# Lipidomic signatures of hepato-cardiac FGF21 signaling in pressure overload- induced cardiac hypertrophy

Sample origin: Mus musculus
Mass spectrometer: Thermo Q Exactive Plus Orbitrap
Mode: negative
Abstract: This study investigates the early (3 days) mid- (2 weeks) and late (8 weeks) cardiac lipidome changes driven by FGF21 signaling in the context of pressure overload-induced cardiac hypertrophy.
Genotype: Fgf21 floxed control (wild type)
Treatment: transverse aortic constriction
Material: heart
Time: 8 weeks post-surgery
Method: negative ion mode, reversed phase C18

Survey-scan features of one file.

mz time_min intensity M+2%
158.081 0.12 2.1e5 -
180.972 0.15 1.5e5 -
218.877 0.15 1.3e5 -
158.081 0.27 2.4e5 -
178.858 0.29 1.0e5 -
161.893 0.33 3.2e5 -
210.848 0.33 8.1e4 -
220.877 0.35 2.4e5 -
158.081 0.35 2.3e5 -
176.858 0.35 6.1e4 -
178.858 0.37 1.3e5 -
158.885 0.40 2.5e5 -
210.848 0.40 6.4e4 -
161.893 0.41 3.6e5 -
178.858 0.44 1.4e5 -
158.885 0.48 2.5e5 -
151.888 0.52 2.8e5 -
238.932 0.56 2.7e5 -
531.012 0.56 1.8e5 -
232.924 0.56 1.6e5 -
859.588 0.56 1.4e5 -
192.928 0.56 1.3e5 -
203.940 0.59 2.9e5 -
202.982 0.59 2.4e5 -
159.938 0.59 1.0e5 -
207.011 0.59 9.6e4 -
159.065 0.59 8.7e4 -
226.965 0.62 1.9e5 -
173.081 0.62 1.7e5 -
201.112 0.62 1.5e5 -
169.086 0.62 7.3e4 -
163.886 0.66 4.1e5 -
227.128 0.66 3.7e5 -
160.885 0.66 3.7e5 -
160.934 0.66 3.5e5 -
216.879 0.66 3.5e5 -
172.097 0.66 3.1e5 -
221.878 0.66 2.8e5 -
157.884 0.66 2.7e5 -
224.880 0.66 2.7e5 -
